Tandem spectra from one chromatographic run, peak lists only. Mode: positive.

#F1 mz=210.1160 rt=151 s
[55.054, 6]; [81.048, 6]; [82.066, 94]; [84.088, 8];
[103.062, 5]; [110.057, 5]; [128.071, 100]; [129.078, 12];
[149.020, 7]; [150.094, 5]; [164.107, 13]; [164.122, 10];
[165.078, 6]; [169.002, 5]

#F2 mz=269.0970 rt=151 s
[105.031, 6]; [112.115, 5]; [135.052, 15]; [135.061, 10];
[148.042, 8]; [149.025, 27]; [149.034, 8]; [181.050, 21];
[198.079, 32]; [199.088, 17]; [211.149, 10]; [241.099, 100];
[242.101, 17]; [252.164, 6]

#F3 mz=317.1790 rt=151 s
[112.112, 100]; [112.120, 13]; [113.112, 13]; [128.145, 8];
[148.041, 9]; [160.100, 9]; [189.142, 9]; [200.094, 17];
[217.101, 10]; [217.129, 12]; [235.147, 21]; [243.117, 8];
[300.142, 11]; [317.180, 10]

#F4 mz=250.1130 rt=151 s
[106.068, 42]; [108.043, 10]; [122.065, 12]; [132.046, 100];
[133.046, 13]; [150.060, 26]; [160.112, 14]; [162.129, 30];
[168.034, 12]; [168.062, 14]; [168.073, 14]; [186.130, 16];
[204.148, 9]; [206.079, 14]

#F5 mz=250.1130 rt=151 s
[106.064, 100]; [106.070, 93]; [108.048, 24]; [121.091, 30];
[132.042, 61]; [132.049, 67]; [149.024, 22]; [150.059, 23];
[162.136, 64]; [166.076, 21]; [168.074, 26]; [204.140, 36];
[206.081, 79]; [214.118, 22]

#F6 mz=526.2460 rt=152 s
[124.037, 4]; [124.043, 6]; [194.098, 13]; [206.119, 100];
[207.120, 22]; [236.142, 13]; [255.968, 4]; [293.037, 8];
[303.149, 5]; [356.079, 5]; [361.149, 4]; [412.058, 4];
[419.219, 4]; [509.155, 6]

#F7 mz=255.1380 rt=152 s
[69.047, 18]; [123.011, 10]; [124.984, 11]; [133.066, 17];
[137.073, 14]; [141.074, 10]; [144.068, 14]; [149.020, 12];
[149.098, 10]; [173.092, 29]; [194.069, 11]; [213.101, 100];
[213.113, 31]; [214.102, 23]

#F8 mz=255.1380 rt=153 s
[69.044, 14]; [110.060, 8]; [112.116, 8]; [126.057, 11];
[128.071, 8]; [150.027, 9]; [151.128, 12]; [166.053, 14];
[173.096, 24]; [192.080, 9]; [196.103, 10]; [196.128, 13];
[213.103, 100]; [226.130, 8]

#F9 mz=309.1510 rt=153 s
[121.074, 35]; [133.085, 16]; [137.071, 14]; [149.073, 100];
[167.082, 20]; [203.155, 36]; [209.095, 17]; [227.105, 30];
[231.165, 14]; [249.161, 51]; [249.169, 27]; [250.177, 18];
[261.169, 19]; [280.168, 74]

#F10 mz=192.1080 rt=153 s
[77.037, 7]; [91.056, 8]; [92.049, 100]; [105.035, 23];
[110.058, 8]; [110.066, 15]; [132.082, 8]; [134.062, 7];
[134.095, 12]; [146.099, 11]; [148.054, 13]; [149.089, 7];
[178.110, 9]; [192.106, 10]

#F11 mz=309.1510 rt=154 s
[121.078, 59]; [137.071, 22]; [137.078, 39]; [149.074, 100];
[159.093, 19]; [161.070, 17]; [164.040, 18]; [167.082, 22];
[227.100, 37]; [231.153, 48]; [249.160, 75]; [250.165, 29];
[280.164, 92]; [291.173, 16]

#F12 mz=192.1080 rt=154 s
[66.017, 9]; [80.048, 13]; [92.049, 100]; [92.056, 51];
[105.033, 13]; [105.039, 14]; [108.084, 15]; [110.058, 11];
[121.031, 14]; [122.070, 12]; [147.080, 12]; [148.045, 17];
[148.061, 9]; [165.070, 10]

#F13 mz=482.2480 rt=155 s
[124.043, 27]; [206.117, 100]; [206.126, 35]; [207.128, 16];
[209.109, 14]; [238.030, 8]; [238.105, 9]; [244.157, 7];
[277.166, 18]; [318.037, 12]; [357.906, 16]; [359.121, 8];
[363.251, 8]; [418.113, 8]

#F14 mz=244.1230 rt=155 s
[91.061, 18]; [97.036, 12]; [98.058, 24]; [98.065, 37];
[101.081, 11]; [112.113, 100]; [112.119, 35]; [116.073, 29];
[128.050, 11]; [130.066, 10]; [138.097, 12]; [142.094, 28];
[158.067, 11]; [199.077, 11]

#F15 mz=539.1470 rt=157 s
[187.027, 11]; [206.119, 11]; [231.013, 9]; [231.024, 12];
[236.145, 20]; [288.036, 10]; [289.061, 100]; [290.072, 20];
[295.068, 8]; [322.119, 8]; [365.110, 11]; [441.146, 13];
[443.060, 10]; [505.275, 9]

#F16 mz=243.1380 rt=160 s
[83.088, 11]; [112.113, 52]; [116.072, 34]; [116.084, 7];
[132.072, 13]; [134.083, 100]; [154.070, 9]; [161.085, 9];
[161.093, 45]; [198.097, 4]; [205.084, 4]; [209.176, 6];
[226.116, 9]

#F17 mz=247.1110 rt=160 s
[83.090, 20]; [123.027, 16]; [130.064, 14]; [132.079, 21];
[142.067, 15]; [144.079, 42]; [144.092, 14]; [152.066, 19];
[157.066, 14]; [160.076, 100]; [161.086, 15]; [167.088, 16];
[185.110, 14]; [214.074, 18]

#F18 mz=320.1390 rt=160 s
[112.113, 100]; [127.097, 64]; [127.108, 14]; [145.030, 53];
[155.037, 17]; [164.079, 14]; [169.147, 14]; [177.058, 70];
[209.073, 20]; [238.115, 14]; [262.058, 23]; [285.132, 32];
[302.162, 39]; [303.150, 21]

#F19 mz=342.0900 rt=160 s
[102.057, 100]; [105.037, 19]; [112.077, 45]; [112.118, 25];
[129.115, 35]; [148.097, 21]; [149.025, 20]; [158.078, 21];
[163.007, 17]; [183.082, 18]; [227.030, 24]; [296.177, 16];
[324.104, 18]; [324.142, 17]

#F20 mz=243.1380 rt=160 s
[80.049, 16]; [83.082, 8]; [83.087, 24]; [112.110, 35];
[112.119, 27]; [116.066, 14]; [116.074, 16]; [134.081, 100];
[143.090, 10]; [144.066, 28]; [160.978, 8]; [161.090, 30];
[161.100, 48]; [226.106, 8]

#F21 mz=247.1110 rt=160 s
[121.094, 12]; [122.062, 34]; [132.047, 16]; [144.081, 11];
[144.089, 11]; [148.038, 23]; [160.076, 100]; [161.081, 17];
[167.084, 35]; [186.092, 17]; [201.087, 17]; [203.118, 28];
[229.165, 27]; [230.113, 11]

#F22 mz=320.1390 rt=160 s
[110.072, 23]; [112.111, 100]; [112.119, 22]; [126.090, 11];
[127.096, 25]; [127.104, 28]; [145.029, 18]; [177.051, 63];
[177.060, 76]; [192.069, 13]; [244.113, 11]; [285.138, 23];
[302.172, 10]; [303.159, 10]

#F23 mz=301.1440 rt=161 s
[83.082, 17]; [86.101, 11]; [88.042, 9]; [97.042, 9];
[112.084, 9]; [112.111, 37]; [112.121, 13]; [115.048, 62];
[147.063, 10]; [172.059, 10]; [187.089, 14]; [197.129, 100];
[238.180, 9]; [283.185, 11]

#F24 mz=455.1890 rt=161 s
[147.043, 36]; [147.054, 14]; [154.966, 22]; [187.028, 29];
[191.059, 15]; [213.009, 52]; [231.014, 24]; [231.025, 30];
[275.150, 22]; [275.162, 25]; [276.156, 17]; [289.057, 28];
[293.146, 26]; [293.161, 100]

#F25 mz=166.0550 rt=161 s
[55.054, 11]; [65.038, 7]; [77.036, 6]; [84.940, 11];
[84.960, 100]; [92.050, 7]; [108.079, 15]; [110.095, 9];
[118.050, 8]; [124.091, 10]; [139.060, 11]; [152.061, 29];
[152.071, 28]; [166.059, 12]

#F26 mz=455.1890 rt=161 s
[110.976, 18]; [115.007, 16]; [147.045, 61]; [154.966, 21];
[187.024, 21]; [187.035, 54]; [190.059, 17]; [213.009, 100];
[214.020, 30]; [216.100, 16]; [231.017, 30]; [289.065, 46];
[293.159, 49]; [294.166, 33]

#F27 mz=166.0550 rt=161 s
[77.042, 11]; [79.061, 5]; [84.960, 100]; [91.054, 9];
[112.996, 7]; [120.083, 12]; [138.042, 7]; [138.101, 8];
[139.050, 5]; [141.071, 11]; [149.076, 10]; [150.105, 4];
[152.059, 28]; [152.067, 7]

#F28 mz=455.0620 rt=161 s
[115.007, 12]; [187.024, 28]; [187.038, 15]; [191.058, 15];
[191.069, 34]; [213.004, 91]; [213.014, 100]; [231.015, 56];
[231.029, 13]; [232.030, 20]; [289.060, 82]; [290.076, 20];
[293.159, 17]; [437.186, 15]

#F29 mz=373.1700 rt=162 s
[79.060, 13]; [112.111, 95]; [112.117, 67]; [209.095, 35];
[209.105, 16]; [212.145, 13]; [226.062, 13]; [226.071, 43];
[241.952, 16]; [254.159, 12]; [255.107, 16]; [355.187, 100];
[355.203, 21]; [356.180, 13]

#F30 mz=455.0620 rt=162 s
[109.068, 7]; [110.974, 11]; [110.981, 7]; [115.008, 13];
[154.968, 54]; [173.048, 8]; [187.030, 42]; [188.030, 7];
[213.007, 100]; [213.021, 14]; [214.007, 6]; [231.020, 89];
[289.064, 68]; [411.204, 6]

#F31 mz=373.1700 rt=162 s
[70.067, 9]; [83.087, 10]; [112.113, 100]; [116.072, 10];
[172.077, 12]; [209.088, 12]; [209.102, 15]; [210.096, 8];
[221.098, 19]; [226.079, 6]; [244.080, 16]; [249.172, 7];
[293.033, 8]; [355.187, 48]

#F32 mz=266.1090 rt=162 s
[91.057, 19]; [112.113, 19]; [134.120, 23]; [138.058, 22];
[138.071, 35]; [151.061, 15]; [178.090, 20]; [184.062, 20];
[185.056, 100]; [185.106, 22]; [191.171, 15]; [218.090, 30];
[220.136, 24]; [221.134, 16]

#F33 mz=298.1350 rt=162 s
[92.032, 8]; [100.076, 8]; [112.112, 25]; [124.044, 8];
[134.047, 13]; [136.062, 100]; [149.021, 8]; [173.036, 8];
[182.048, 11]; [202.144, 11]; [217.118, 8]; [225.106, 7];
[226.143, 8]; [280.206, 10]

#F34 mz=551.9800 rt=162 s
[193.967, 100]; [193.976, 24]; [231.027, 4]; [237.950, 7];
[237.961, 17]; [262.156, 4]

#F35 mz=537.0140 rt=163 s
[204.981, 100]; [205.988, 6]; [352.994, 15]; [371.008, 11]

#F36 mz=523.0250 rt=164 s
[112.113, 7]; [158.076, 7]; [165.018, 15]; [209.004, 100];
[210.005, 5]; [273.087, 13]; [273.098, 13]; [295.031, 5];
[295.071, 5]; [306.050, 6]; [349.112, 7]; [357.032, 15];
[465.150, 5]; [493.212, 5]

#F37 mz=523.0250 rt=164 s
[165.012, 22]; [209.004, 100]; [209.126, 6]; [220.138, 5];
[227.016, 6]; [244.166, 5]; [273.082, 20]; [274.069, 9];
[295.029, 4]; [311.049, 5]; [349.105, 6]; [357.005, 8];
[357.026, 11]; [506.204, 4]

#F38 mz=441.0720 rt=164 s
[58.070, 12]; [97.013, 14]; [108.059, 29]; [119.028, 73];
[175.021, 33]; [177.069, 51]; [177.079, 43]; [217.029, 27];
[217.040, 20]; [255.127, 22]; [273.136, 100]; [275.078, 17];
[275.087, 14]; [389.651, 14]

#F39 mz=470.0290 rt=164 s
[112.078, 17]; [130.982, 36]; [158.005, 45]; [173.998, 33];
[184.995, 22]; [186.001, 19]; [201.994, 100]; [202.028, 24];
[203.000, 33]; [232.042, 20]; [260.000, 32]; [276.163, 16];
[288.029, 22]; [328.118, 24]

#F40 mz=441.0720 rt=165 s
[119.025, 22]; [119.033, 62]; [172.052, 16]; [175.021, 17];
[177.069, 78]; [196.104, 13]; [217.022, 19]; [217.040, 54];
[255.123, 15]; [255.135, 15]; [273.138, 100]; [275.081, 37];
[295.002, 17]; [423.303, 14]

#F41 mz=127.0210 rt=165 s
[69.045, 9]; [81.045, 100]; [82.047, 5]; [82.052, 15];
[82.057, 5]; [109.039, 5]

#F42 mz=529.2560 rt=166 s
[102.059, 4]; [135.079, 4]; [152.055, 5]; [209.133, 100];
[210.133, 12]; [243.133, 4]; [256.171, 7]; [272.940, 6];
[294.115, 14]; [348.052, 6]; [348.162, 4]; [364.066, 5];
[368.158, 20]; [433.074, 11]

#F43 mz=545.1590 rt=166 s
[121.025, 6]; [214.115, 8]; [219.027, 22]; [231.122, 9];
[257.183, 8]; [277.161, 7]; [295.076, 100]; [296.091, 19];
[302.138, 8]; [338.961, 15]; [379.008, 7]; [406.139, 6];
[456.112, 8]; [528.173, 8]

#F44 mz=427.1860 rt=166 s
[108.057, 16]; [147.046, 15]; [157.079, 40]; [176.971, 19];
[193.962, 25]; [201.030, 13]; [220.141, 32]; [220.955, 13];
[222.017, 13]; [234.070, 18]; [277.166, 100]; [280.988, 18];
[383.044, 15]; [420.988, 14]

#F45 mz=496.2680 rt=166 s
[138.052, 9]; [209.141, 6]; [210.136, 4]; [220.135, 100];
[221.136, 13]; [221.144, 13]; [231.107, 4]; [277.167, 23];
[323.136, 5]; [399.982, 4]

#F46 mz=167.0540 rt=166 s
[82.062, 14]; [84.959, 100]; [84.967, 13]; [85.944, 8];
[95.085, 7]; [105.071, 7]; [110.062, 7]; [111.016, 5];
[123.083, 5]; [125.063, 4]; [131.052, 6]; [149.091, 6];
[152.063, 18]; [165.074, 26]

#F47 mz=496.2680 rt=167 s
[117.076, 9]; [138.055, 10]; [138.066, 5]; [215.950, 5];
[220.133, 100]; [221.135, 9]; [221.147, 6]; [231.113, 4];
[330.073, 7]

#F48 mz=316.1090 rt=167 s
[83.087, 8]; [112.114, 40]; [112.119, 11]; [113.060, 11];
[114.094, 8]; [124.051, 10]; [148.117, 11]; [160.099, 100];
[162.117, 10]; [198.033, 8]; [198.042, 11]; [206.113, 8];
[216.049, 8]; [302.108, 8]

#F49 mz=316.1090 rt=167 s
[83.087, 28]; [112.110, 100]; [112.119, 44]; [118.090, 48];
[126.130, 17]; [141.016, 22]; [157.070, 20]; [160.095, 70];
[160.103, 42]; [198.038, 50]; [198.054, 17]; [217.054, 24];
[234.059, 20]; [243.120, 24]

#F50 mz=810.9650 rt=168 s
[128.068, 11]; [138.060, 9]; [138.067, 15]; [170.085, 67];
[188.092, 100]; [189.096, 11]; [405.146, 15]; [405.169, 19];
[421.148, 28]; [480.987, 9]; [608.229, 79]; [608.265, 13];
[609.233, 19]; [609.253, 32]

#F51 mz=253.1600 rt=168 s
[83.087, 22]; [91.054, 16]; [103.041, 16]; [107.051, 18];
[112.106, 23]; [112.112, 97]; [112.119, 47]; [134.107, 19];
[153.069, 19]; [154.050, 20]; [171.077, 100]; [171.112, 34];
[172.099, 23]; [253.160, 16]

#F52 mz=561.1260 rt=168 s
[252.996, 31]; [253.008, 52]; [281.123, 9]; [311.049, 100];
[324.082, 9]; [387.091, 10]; [409.041, 10]; [409.055, 12];
[415.290, 11]; [485.090, 64]; [486.083, 13]; [505.453, 12];
[516.213, 15]; [543.145, 10]

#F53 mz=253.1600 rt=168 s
[103.042, 18]; [107.064, 26]; [107.070, 21]; [112.044, 18];
[112.110, 79]; [112.115, 100]; [112.124, 32]; [124.077, 22];
[134.066, 17]; [153.066, 62]; [153.074, 44]; [171.071, 27];
[171.079, 78]; [253.164, 29]

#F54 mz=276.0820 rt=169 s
[107.080, 12]; [108.043, 48]; [110.986, 9]; [112.113, 90];
[119.045, 14]; [129.020, 11]; [140.071, 15]; [147.046, 100];
[193.112, 9]; [216.999, 9]; [218.111, 28]; [222.149, 9];
[240.158, 45]; [258.171, 30]

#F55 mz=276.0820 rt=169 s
[83.087, 11]; [83.092, 6]; [91.059, 9]; [108.045, 31];
[110.975, 6]; [112.082, 7]; [112.113, 65]; [114.107, 10];
[129.021, 8]; [140.075, 10]; [147.045, 100]; [172.074, 12];
[192.122, 16]; [218.111, 8]

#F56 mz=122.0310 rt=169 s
[77.038, 100]; [77.044, 51]; [78.044, 10]; [79.055, 9];
[80.051, 8]; [81.048, 4]; [105.032, 15]; [106.040, 6];
[106.068, 4]

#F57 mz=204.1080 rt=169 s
[80.048, 10]; [83.086, 6]; [93.075, 7]; [95.064, 8];
[105.078, 10]; [117.059, 5]; [121.092, 9]; [122.062, 100];
[147.110, 6]; [148.117, 8]; [158.101, 6]; [160.047, 8];
[176.103, 5]; [186.130, 7]

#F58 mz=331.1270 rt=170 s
[135.044, 20]; [135.079, 20]; [146.067, 31]; [180.103, 30];
[181.084, 24]; [234.154, 73]; [260.123, 77]; [261.123, 29];
[286.133, 100]; [287.138, 37]; [302.128, 37]; [314.124, 60];
[314.137, 83]; [315.135, 41]

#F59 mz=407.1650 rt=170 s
[112.113, 60]; [117.072, 51]; [140.069, 43]; [153.157, 48];
[183.163, 83]; [194.114, 46]; [233.150, 45]; [261.131, 58];
[279.098, 100]; [311.129, 95]; [349.112, 54]; [361.140, 48];
[389.197, 44]; [407.161, 96]

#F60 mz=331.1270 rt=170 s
[100.038, 24]; [152.070, 21]; [180.097, 30]; [260.119, 58];
[261.125, 18]; [267.173, 20]; [269.116, 18]; [271.113, 19];
[274.140, 26]; [286.137, 31]; [287.140, 25]; [302.133, 34];
[314.126, 97]; [314.139, 100]

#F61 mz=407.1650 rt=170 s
[111.062, 83]; [112.121, 77]; [139.993, 72]; [154.083, 80];
[191.097, 65]; [226.109, 100]; [242.036, 63]; [263.121, 57];
[273.131, 67]; [297.127, 71]; [327.142, 81]; [349.132, 60];
[363.147, 79]; [389.109, 68]

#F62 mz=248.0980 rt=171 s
[72.085, 25]; [83.095, 22]; [110.974, 38]; [114.056, 21];
[120.080, 19]; [122.067, 23]; [148.055, 19]; [149.017, 31];
[149.024, 38]; [159.048, 24]; [166.046, 100]; [166.057, 87];
[166.094, 43]; [214.088, 25]

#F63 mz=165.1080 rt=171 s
[66.993, 24]; [78.036, 30]; [79.992, 50]; [83.061, 68];
[84.083, 32]; [91.015, 72]; [91.023, 51]; [93.049, 28];
[109.084, 32]; [110.060, 31]; [110.987, 58]; [119.012, 100];
[119.066, 27]; [124.039, 44]

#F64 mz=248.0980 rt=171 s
[65.996, 5]; [110.978, 18]; [117.026, 6]; [127.067, 4];
[132.060, 6]; [145.076, 6]; [149.022, 20]; [149.031, 9];
[150.030, 5]; [166.051, 100]; [166.085, 4]; [218.113, 4];
[220.127, 5]

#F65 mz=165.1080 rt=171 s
[78.035, 44]; [79.993, 100]; [80.054, 34]; [83.061, 73];
[91.015, 33]; [117.065, 35]; [119.013, 67]; [119.067, 41];
[120.025, 44]; [120.044, 48]; [120.078, 40]; [124.037, 33];
[147.007, 41]; [149.033, 32]

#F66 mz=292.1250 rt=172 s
[147.044, 4]; [164.068, 16]; [164.078, 7]; [192.066, 42];
[210.076, 100]; [211.079, 12]

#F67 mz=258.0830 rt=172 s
[112.115, 8]; [114.092, 27]; [128.050, 6]; [132.974, 16];
[132.983, 8]; [154.067, 35]; [172.077, 100]; [173.080, 10]

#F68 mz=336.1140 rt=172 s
[105.113, 15]; [135.083, 9]; [166.028, 10]; [190.047, 9];
[204.107, 8]; [218.043, 38]; [218.055, 16]; [236.055, 34];
[236.065, 13]; [254.068, 100]; [255.067, 11]; [261.095, 8];
[264.139, 7]; [319.129, 8]

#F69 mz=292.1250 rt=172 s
[147.046, 9]; [164.072, 13]; [192.065, 22]; [192.077, 8];
[210.077, 100]; [211.079, 4]

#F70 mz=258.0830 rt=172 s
[77.046, 4]; [112.112, 8]; [114.088, 5]; [114.093, 18];
[116.074, 5]; [132.974, 21]; [140.082, 6]; [148.969, 8];
[154.066, 31]; [172.075, 100]; [173.081, 10]; [174.002, 4];
[200.136, 4]

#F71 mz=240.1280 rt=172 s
[112.112, 89]; [123.045, 51]; [140.085, 92]; [140.095, 48];
[141.056, 100]; [150.063, 65]; [157.067, 77]; [163.149, 46];
[170.102, 51]; [182.071, 52]; [199.131, 58]; [211.068, 99];
[225.080, 51]; [240.126, 70]

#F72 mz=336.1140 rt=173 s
[160.983, 6]; [177.057, 7]; [192.071, 5]; [218.039, 12];
[218.047, 17]; [218.055, 14]; [219.033, 5]; [219.054, 9];
[236.048, 4]; [236.059, 13]; [238.115, 5]; [254.068, 100];
[255.070, 5]; [278.103, 4]

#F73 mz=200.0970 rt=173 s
[67.061, 11]; [77.036, 6]; [79.055, 6]; [80.050, 7];
[89.943, 11]; [94.062, 8]; [96.081, 100]; [96.964, 12];
[97.069, 7]; [97.085, 15]; [98.101, 7]; [108.084, 25];
[122.106, 7]; [172.088, 7]

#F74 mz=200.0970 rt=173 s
[80.046, 5]; [81.063, 4]; [94.061, 5]; [94.066, 5];
[96.081, 100]; [96.966, 6]; [97.067, 6]; [97.088, 9];
[108.082, 5]; [114.091, 13]; [115.090, 5]; [127.050, 4];
[143.080, 6]; [152.108, 5]

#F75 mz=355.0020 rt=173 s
[69.038, 20]; [70.062, 12]; [100.111, 14]; [100.116, 15];
[112.105, 23]; [123.084, 15]; [124.078, 13]; [139.086, 15];
[145.017, 100]; [178.127, 12]; [227.111, 33]; [274.163, 20];
[336.189, 14]; [338.228, 12]

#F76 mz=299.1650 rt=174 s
[100.087, 19]; [111.056, 30]; [112.114, 100]; [132.068, 18];
[132.975, 58]; [160.064, 19]; [171.086, 19]; [173.977, 32];
[173.998, 31]; [174.009, 24]; [188.101, 22]; [217.116, 60];
[217.128, 19]; [282.122, 18]

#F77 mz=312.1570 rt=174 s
[112.115, 100]; [125.030, 33]; [148.114, 17]; [153.109, 15];
[155.045, 20]; [155.070, 23]; [185.070, 18]; [195.058, 16];
[224.179, 17]; [229.989, 15]; [231.107, 36]; [231.119, 16];
[294.199, 18]; [295.087, 15]

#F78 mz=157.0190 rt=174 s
[53.000, 16]; [53.007, 25]; [71.010, 20]; [71.014, 43];
[86.004, 25]; [98.942, 17]; [99.008, 100]; [99.017, 29];
[115.057, 60]; [116.047, 52]; [116.060, 24]; [128.064, 35];
[143.071, 82]; [143.079, 81]

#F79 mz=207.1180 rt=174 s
[77.041, 25]; [79.996, 20]; [84.959, 81]; [84.967, 45];
[93.990, 46]; [105.038, 23]; [108.044, 100]; [108.052, 44];
[117.066, 27]; [124.079, 17]; [124.972, 19]; [125.076, 26];
[126.089, 17]; [162.134, 29]

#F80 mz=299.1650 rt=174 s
[112.108, 12]; [112.115, 16]; [131.090, 25]; [132.979, 27];
[171.078, 12]; [173.977, 25]; [173.995, 10]; [188.095, 14];
[199.070, 11]; [217.119, 100]; [217.132, 15]; [217.971, 18];
[241.082, 14]; [296.117, 13]

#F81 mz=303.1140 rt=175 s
[110.075, 8]; [112.110, 13]; [112.115, 10]; [117.035, 37];
[127.099, 55]; [145.027, 63]; [145.036, 45]; [146.034, 11];
[174.092, 8]; [176.963, 9]; [177.056, 100]; [227.080, 21];
[243.113, 27]; [285.135, 14]

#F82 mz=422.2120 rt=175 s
[118.085, 52]; [118.094, 15]; [127.100, 13]; [149.105, 7];
[153.080, 10]; [211.935, 15]; [229.144, 7]; [255.123, 14];
[273.135, 100]; [274.132, 6]; [277.050, 8]; [288.098, 14];
[337.107, 7]; [393.242, 19]

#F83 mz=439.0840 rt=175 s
[81.037, 11]; [112.115, 19]; [118.082, 17]; [129.042, 32];
[171.048, 51]; [171.067, 16]; [172.054, 13]; [175.079, 16];
[177.068, 12]; [273.085, 100]; [274.082, 25]; [305.159, 20];
[323.178, 21]; [378.182, 12]

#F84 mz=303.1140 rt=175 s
[112.111, 10]; [117.032, 7]; [117.040, 18]; [126.091, 7];
[127.097, 34]; [145.029, 100]; [161.089, 7]; [177.054, 75];
[178.059, 12]; [243.113, 26]; [243.121, 12]; [244.119, 13];
[285.131, 6]; [285.140, 17]

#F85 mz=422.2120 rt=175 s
[95.026, 16]; [118.088, 25]; [121.037, 10]; [127.102, 18];
[145.102, 13]; [255.124, 17]; [273.133, 100]; [280.192, 21];
[333.099, 11]; [334.195, 16]; [344.125, 19]; [393.247, 36];
[393.281, 12]; [422.217, 13]

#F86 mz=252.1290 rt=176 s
[79.056, 31]; [107.049, 100]; [109.067, 17]; [111.057, 20];
[112.110, 43]; [126.091, 22]; [135.058, 24]; [138.090, 17];
[144.004, 16]; [152.114, 17]; [170.082, 49]; [171.073, 17];
[206.125, 18]; [234.128, 18]

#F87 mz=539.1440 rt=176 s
[116.094, 6]; [206.039, 6]; [213.004, 14]; [213.026, 5];
[231.022, 30]; [271.053, 6]; [289.063, 100]; [347.103, 4];
[365.116, 11]; [368.113, 8]; [423.174, 4]; [445.112, 10];
[462.186, 5]; [497.222, 4]

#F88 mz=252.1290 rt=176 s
[80.052, 11]; [107.051, 100]; [111.060, 19]; [112.107, 16];
[112.113, 54]; [115.008, 15]; [123.116, 12]; [133.081, 19];
[152.071, 12]; [170.077, 20]; [170.088, 12]; [171.068, 23];
[171.083, 40]; [171.097, 13]

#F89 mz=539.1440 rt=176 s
[213.005, 22]; [231.017, 43]; [253.005, 10]; [271.045, 12];
[289.053, 43]; [289.066, 100]; [321.117, 10]; [343.032, 11];
[347.100, 15]; [387.055, 10]; [409.228, 11]; [425.123, 18];
[458.054, 14]; [522.310, 10]

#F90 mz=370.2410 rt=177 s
[96.047, 11]; [97.081, 12]; [102.053, 19]; [102.063, 25];
[112.112, 54]; [114.097, 16]; [142.047, 29]; [160.062, 59];
[184.126, 37]; [184.137, 100]; [184.145, 31]; [227.174, 66];
[227.186, 26]; [228.176, 11]

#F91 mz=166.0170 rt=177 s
[77.034, 5]; [78.034, 9]; [80.049, 7]; [81.059, 7];
[84.960, 100]; [84.967, 14]; [90.046, 5]; [119.061, 5];
[121.078, 14]; [123.031, 5]; [124.041, 5]; [139.055, 4];
[152.063, 15]; [152.072, 10]

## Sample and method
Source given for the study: cover crops
Preparation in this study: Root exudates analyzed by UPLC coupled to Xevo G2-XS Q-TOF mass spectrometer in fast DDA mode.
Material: root exudate
Project: CoverCrop RootExudates LCMS/MS DDA
